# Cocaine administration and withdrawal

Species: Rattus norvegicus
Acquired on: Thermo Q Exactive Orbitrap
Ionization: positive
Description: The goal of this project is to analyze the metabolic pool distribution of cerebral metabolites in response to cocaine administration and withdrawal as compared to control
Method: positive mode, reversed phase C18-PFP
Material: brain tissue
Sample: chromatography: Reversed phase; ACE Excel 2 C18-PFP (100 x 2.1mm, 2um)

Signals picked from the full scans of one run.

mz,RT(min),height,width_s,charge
153.0,0.72,4.2e5,3,-
127.2,0.72,3.3e5,2,-
175.2,0.72,2.1e5,2,-
325.0,0.72,1.6e5,2,1
93.1,0.72,1.8e7,5,1
185.0,0.72,2.7e6,3,1
104.2,0.72,1.9e6,2,1
110.2,0.72,1.9e6,6,-
111.0,0.72,1.6e6,6,1
124.9,0.72,9.5e5,6,-
360.0,0.72,8.3e5,4,1
701.7,0.72,4.9e5,2,1
684.1,0.72,2.1e5,2,-
666.7,0.72,1.6e5,2,1
203.2,0.73,1.7e6,2,1
207.8,0.74,6.9e5,2,1
162.1,0.74,4.8e5,3,-
457.9,0.74,4.0e5,2,-
176.0,0.74,1.9e5,2,-
116.1,0.74,3.1e7,2,1
230.9,0.74,2.2e6,2,1
124.3,0.76,1.9e5,5,-
198.1,0.77,1.8e5,4,1
272.0,0.79,2.0e6,2,1
508.9,0.79,1.2e6,2,1
525.7,0.79,6.1e5,2,1
255.0,0.80,1.5e5,3,-
758.8,0.80,3.8e5,2,1
775.6,0.80,1.7e5,2,1
175.2,0.81,1.9e6,3,1
521.9,0.82,1.3e6,3,1
504.7,0.82,3.9e5,3,1
486.7,0.82,3.2e5,3,1
203.2,0.82,1.5e5,2,-
255.1,0.85,2.8e6,2,1
123.1,0.85,1.5e5,2,-
150.1,0.87,1.1e6,2,1
683.9,0.89,1.1e6,2,1
666.9,0.89,9.8e5,2,1
666.1,0.89,2.4e5,2,-
278.1,0.90,8.3e5,2,1
160.2,0.91,3.7e5,2,-
416.8,0.92,1.8e5,2,1
136.1,0.92,1.8e5,2,-
433.9,0.93,3.2e5,2,1
174.1,0.94,1.7e5,2,-
666.8,0.94,5.5e5,2,1
784.0,0.95,1.2e6,2,1
118.1,0.96,2.9e7,3,1
234.8,0.96,1.2e6,2,1
178.0,0.96,1.4e5,3,-
234.2,0.96,4.0e5,2,-
244.0,0.98,7.5e5,2,1
486.9,0.98,2.2e5,2,1
146.2,0.99,1.2e6,2,1
130.1,1.02,4.2e5,2,1
189.2,1.03,3.2e5,2,1
828.9,1.04,1.1e6,3,1
828.1,1.04,1.7e5,6,-
846.0,1.05,1.2e6,4,1
256.1,1.06,1.7e5,2,1
170.1,1.08,7.4e6,2,1
998.0,1.08,5.2e5,2,1
130.1,1.09,3.9e5,2,-
176.1,1.09,3.2e5,2,1
185.1,1.09,1.5e5,2,-
169.1,1.10,1.4e6,2,-
124.1,1.10,1.4e6,2,-
336.9,1.10,6.4e5,2,1
672.6,1.10,3.1e5,1,1
153.1,1.11,2.4e7,1,1
304.8,1.11,2.3e5,1,1
488.2,1.11,1.9e5,2,-
504.3,1.11,1.7e5,2,-
107.2,1.11,1.5e5,1,-
488.6,1.12,1.8e5,2,1
150.1,1.12,4.0e6,2,1
102.2,1.12,3.3e5,2,-
198.1,1.12,3.0e5,2,1
990.9,1.13,5.0e5,4,1
280.1,1.14,4.1e6,2,1
123.1,1.14,3.6e5,2,-
230.2,1.14,1.7e5,1,1
114.2,1.14,6.2e5,2,1
137.1,1.14,4.2e5,2,1
93.1,1.16,1.1e6,3,1
282.2,1.21,2.0e5,2,1
166.1,1.21,2.6e5,3,1
658.1,1.22,2.8e5,3,1
675.3,1.22,2.4e5,4,1
756.3,1.22,2.3e5,3,1
666.7,1.22,2.3e5,2,1
747.7,1.23,3.8e5,3,-
316.2,1.24,3.5e5,2,1
738.9,1.24,2.9e5,3,1
837.1,1.24,1.9e5,2,-
820.2,1.24,6.0e5,3,1
828.5,1.24,4.4e5,2,-
837.7,1.24,4.3e5,2,-
909.5,1.24,1.8e5,3,-
819.9,1.25,3.4e5,3,1
909.9,1.25,3.2e5,3,1
918.3,1.25,1.8e5,3,1
900.9,1.26,3.1e5,3,-
202.2,1.26,3.0e5,2,1
999.4,1.26,1.5e5,2,-
124.1,1.27,5.0e5,2,-
153.1,1.27,4.4e5,2,-
259.0,1.27,3.0e5,2,1
312.1,1.27,2.8e5,3,1
991.3,1.27,1.6e5,2,1
348.1,1.27,4.5e5,1,1
107.1,1.27,3.3e5,2,1
139.0,1.27,2.5e5,3,-
221.1,1.27,1.7e5,2,-
130.1,1.28,5.4e5,3,1
332.1,1.28,2.1e5,4,1
225.1,1.29,4.8e6,2,1
241.1,1.29,3.2e5,4,1
223.2,1.29,2.8e5,2,-
162.0,1.29,2.0e5,3,-
288.9,1.30,1.6e5,2,1
233.2,1.31,3.7e5,2,1
190.1,1.31,2.4e5,2,1
374.1,1.31,2.4e5,2,-
488.7,1.32,6.5e5,2,1
375.0,1.32,2.3e5,2,-
330.0,1.32,1.5e5,2,1
428.9,1.32,1.5e5,2,-
186.1,1.33,6.6e6,2,1
429.8,1.33,9.8e5,2,1
245.1,1.33,1.1e6,3,1
182.1,1.33,3.9e5,2,1
326.1,1.35,1.7e5,1,1
196.1,1.36,6.3e5,2,1
119.1,1.37,8.6e5,2,1
136.0,1.37,4.9e5,2,-
174.2,1.37,1.6e5,2,-
150.9,1.37,1.6e5,2,-
238.1,1.37,9.3e5,2,1
181.1,1.38,2.1e5,4,-
145.1,1.39,7.8e5,18,-
386.0,1.39,3.0e5,2,1
152.1,1.41,1.9e5,2,-
135.1,1.42,2.0e5,2,-
468.4,1.44,3.7e5,1,1
312.7,1.44,2.2e5,2,-
423.8,1.44,1.6e5,2,1
262.8,1.45,1.1e6,2,1
537.9,1.45,3.6e5,2,1
86.2,1.45,2.9e5,2,1
252.2,1.45,2.2e5,2,-
132.1,1.45,2.8e7,2,1
276.0,1.45,2.5e5,2,1
284.0,1.48,1.5e6,1,1
551.8,1.48,1.0e6,2,1
536.8,1.49,3.1e6,1,1
269.0,1.49,3.1e6,1,1
402.7,1.49,1.8e6,2,1
401.9,1.49,2.2e5,2,-
279.0,1.49,1.5e5,2,-
135.1,1.50,2.7e7,2,1
399.7,1.50,5.7e5,2,1
399.1,1.50,2.3e5,3,-
89.2,1.50,2.0e5,2,-
265.9,1.51,7.6e5,2,1
265.3,1.51,3.1e5,4,-
86.2,1.51,2.0e5,2,-
132.2,1.51,2.5e7,2,1
262.8,1.51,6.7e5,2,1
159.1,1.55,4.1e5,2,1
126.2,1.57,3.1e5,2,-
294.1,1.58,3.7e6,2,1
194.1,1.58,2.2e5,2,-
212.1,1.58,2.0e5,2,1
180.1,1.59,5.3e5,2,-
371.1,1.61,6.4e5,2,1
288.1,1.61,3.1e5,2,1
285.0,1.62,2.7e5,2,1
145.1,1.63,4.2e5,19,-
183.1,1.64,2.2e5,2,-
198.1,1.67,3.1e5,2,-
285.0,1.67,1.9e5,2,1
209.1,1.72,1.3e7,2,1
416.8,1.72,6.6e5,1,1
298.0,1.73,1.6e5,2,1
371.1,1.75,1.9e5,3,1
290.1,1.79,1.5e5,2,1
413.9,1.82,1.7e5,2,1
239.1,1.83,2.7e5,2,1
360.1,1.84,3.6e5,2,1
174.2,1.84,1.9e7,2,1
347.0,1.84,6.7e5,2,1
346.3,1.84,1.6e5,2,-
128.3,1.84,1.5e5,2,-
173.2,1.85,8.8e5,2,-
247.1,1.85,2.5e5,2,1
151.2,1.86,1.9e5,2,-
338.9,1.86,1.8e5,2,1
166.1,1.87,2.1e7,2,1
330.8,1.87,8.3e5,2,1
120.2,1.87,2.0e5,2,1
198.1,1.88,4.3e6,2,1
362.7,1.88,1.7e5,2,1
404.2,1.90,1.6e5,4,1
328.1,1.91,1.8e6,2,1
360.2,1.91,2.6e5,2,1
428.6,1.92,1.8e5,2,-
257.1,1.94,1.5e5,2,-
520.0,1.95,9.6e5,2,1
269.1,1.96,7.5e5,2,1
196.1,1.96,3.1e5,2,-
249.2,1.99,6.4e5,9,1
594.1,2.00,2.3e5,2,1
220.2,2.01,4.3e6,2,1
384.2,2.01,2.1e5,2,-
460.9,2.01,1.8e5,2,1
382.0,2.02,1.4e5,2,1
358.0,2.04,3.1e6,2,1
714.9,2.04,1.6e6,2,1
374.9,2.04,1.5e6,2,1
374.2,2.04,4.8e5,2,-
196.1,2.04,4.1e5,2,-
473.4,2.04,2.1e5,2,-
342.0,2.05,2.1e5,3,1
316.3,2.05,1.8e5,2,1
189.2,2.07,1.5e5,2,1
469.4,2.12,9.2e5,2,-
625.5,2.12,8.4e5,2,-
357.9,2.12,4.6e5,2,1
375.8,2.12,3.5e5,2,1
162.1,2.13,3.1e5,2,-
520.0,2.14,2.4e5,2,1
367.1,2.18,8.6e5,2,1
418.2,2.19,2.5e5,2,-
210.1,2.20,1.4e7,2,1
209.3,2.20,1.8e6,3,-
419.0,2.20,7.2e5,1,1
196.1,2.20,7.2e5,2,1
405.0,2.20,2.4e5,2,1
413.9,2.20,6.1e5,2,1
301.3,2.21,4.7e5,2,1
399.9,2.21,1.9e5,1,1
413.1,2.21,1.6e5,2,-
96.0,2.21,1.4e5,15,-
205.1,2.21,3.0e7,2,1
408.8,2.21,2.6e6,2,1
188.2,2.21,3.7e5,2,1
816.6,2.21,1.8e5,2,-
471.9,2.23,5.6e5,2,1
707.0,2.23,2.6e5,2,1
288.2,2.23,1.7e5,2,1
431.2,2.26,3.1e5,2,1
494.9,2.27,1.5e5,2,-
464.9,2.28,1.4e6,2,-
696.7,2.28,7.7e5,2,1
316.2,2.29,1.6e5,2,1
301.3,2.30,9.8e5,2,1
253.3,2.32,1.6e5,5,1
508.0,2.34,2.6e5,2,1
130.2,2.35,2.8e6,2,1
146.1,2.39,1.8e5,2,-
114.2,2.44,4.1e5,3,1
300.1,2.44,3.3e5,2,-
237.1,2.44,2.3e5,2,1
253.9,2.44,1.6e5,2,1
597.2,2.46,1.5e5,3,-
596.2,2.46,2.0e5,2,-
440.3,2.49,2.1e5,2,1
435.9,2.50,3.0e5,2,-
653.0,2.50,2.6e5,2,1
469.7,2.51,1.3e6,2,-
227.2,2.51,2.7e5,18,-
703.7,2.52,8.4e5,2,1
197.1,2.52,6.0e5,2,-
198.1,2.52,2.0e5,2,-
169.2,2.54,7.3e6,2,-
170.2,2.54,2.1e6,2,1
416.1,2.54,1.1e6,2,1
187.0,2.54,5.3e5,2,1
336.9,2.54,4.3e5,2,-
338.0,2.54,3.2e5,3,1
191.1,2.54,2.1e5,3,-
598.0,2.54,1.6e5,2,-
186.1,2.55,1.8e6,2,-
168.3,2.55,1.7e6,2,-
352.8,2.55,9.6e5,1,1
573.9,2.55,3.1e5,2,1
597.6,2.55,1.6e5,4,1
151.2,2.55,1.5e5,7,-
536.3,2.55,1.5e5,3,-
367.9,2.56,5.4e5,2,-
351.8,2.56,2.2e5,2,-
589.9,2.56,1.5e5,2,-
185.1,2.56,7.1e6,2,-
368.8,2.56,2.9e6,2,1
201.9,2.56,8.8e5,3,1
391.0,2.56,2.3e5,2,1
261.2,2.56,2.1e5,2,1
201.3,2.56,2.0e5,3,-
596.3,2.56,1.7e5,3,-
207.1,2.56,1.6e5,3,-
190.1,2.57,1.1e6,2,-
545.5,2.58,2.8e5,2,1
150.2,2.58,2.6e5,9,-
817.8,2.58,2.5e5,3,1
481.1,2.60,2.1e5,3,1
194.1,2.60,2.1e5,3,-
432.4,2.61,2.1e5,2,-
711.0,2.61,2.0e5,2,-
415.7,2.62,4.4e5,2,-
357.0,2.63,4.0e5,2,1
401.8,2.63,8.7e5,3,1
401.0,2.63,1.9e5,4,-
567.0,2.63,1.8e5,3,-
400.0,2.63,1.5e5,4,-
344.2,2.64,4.8e5,2,1
427.1,2.64,2.9e5,2,1
569.2,2.65,1.3e6,2,-
235.2,2.65,1.0e6,2,1
852.9,2.66,3.0e5,2,1
627.9,2.66,1.8e5,2,1
267.9,2.68,2.7e5,2,1
251.1,2.68,2.2e5,2,1
564.1,2.69,2.4e5,2,-
563.7,2.69,1.5e5,2,-
302.2,2.70,1.6e5,2,1
362.0,2.70,5.1e6,2,1
364.1,2.70,1.6e6,2,1
200.1,2.71,4.3e7,2,1
398.7,2.71,1.0e6,2,1
400.7,2.71,9.0e5,2,1
154.1,2.71,2.1e5,2,-
343.9,2.71,1.8e5,2,-
398.1,2.72,3.5e5,2,-
559.5,2.74,2.3e5,2,-
656.0,2.74,1.7e5,1,-
875.0,2.74,7.9e5,4,-
656.6,2.75,2.9e6,2,-
525.5,2.75,1.4e6,2,-
670.0,2.75,2.2e5,3,1
438.0,2.75,1.5e5,2,-
502.9,2.76,3.4e5,2,-
245.1,2.77,2.4e5,2,1
539.1,2.78,4.3e5,2,1
550.4,2.78,4.3e5,2,-
824.7,2.78,1.8e5,2,-
493.6,2.80,2.0e5,2,-
740.0,2.80,1.2e6,2,-
592.3,2.80,8.7e5,3,-
388.2,2.80,5.8e5,2,1
985.9,2.80,2.8e5,4,1
969.7,2.82,1.9e5,2,-
970.3,2.82,7.8e5,3,-
808.7,2.82,4.2e5,4,-
166.1,2.82,1.8e5,10,-
673.2,2.83,1.5e5,2,-
509.9,2.84,2.6e5,3,-
679.3,2.84,1.8e5,2,-
377.2,2.85,5.1e6,2,1
752.6,2.85,3.4e5,2,1
90.2,2.85,1.5e5,161,-
573.9,2.86,3.4e5,2,-
860.3,2.86,3.3e5,2,1
846.3,2.86,2.7e5,2,1
634.9,2.86,4.2e5,4,1
594.3,2.86,3.0e5,3,-
508.1,2.86,1.9e5,2,-
789.1,2.87,3.3e5,3,-
860.8,2.87,2.1e5,3,-
592.5,2.88,2.1e6,2,-
789.7,2.88,1.2e6,2,-
474.2,2.88,4.3e5,2,-
506.7,2.88,1.9e5,3,-
793.1,2.89,3.0e5,3,-
506.4,2.89,1.9e5,2,-
973.1,2.90,4.7e5,5,-
793.5,2.90,2.2e5,3,-
624.5,2.90,1.5e5,4,1
972.9,2.91,4.0e5,6,-
244.1,2.92,1.1e7,2,1
246.1,2.92,1.0e7,2,1
818.6,2.92,2.7e6,2,-
546.0,2.92,6.2e5,3,-
817.8,2.92,2.6e5,1,-
375.2,2.92,2.5e5,2,1
876.8,2.92,1.8e5,5,-
486.7,2.92,1.6e5,2,1
654.4,2.92,1.5e5,4,-
655.1,2.92,1.6e6,3,-
676.1,2.92,6.2e5,3,-
900.8,2.92,5.8e5,2,-
901.3,2.92,1.7e5,4,-
675.8,2.93,6.7e5,3,-
540.8,2.93,3.7e5,2,1
196.0,2.93,2.6e5,3,-
197.1,2.93,1.8e5,2,-
900.2,2.93,1.7e5,3,-
514.0,2.93,1.6e5,3,-
641.9,2.94,2.9e5,3,-
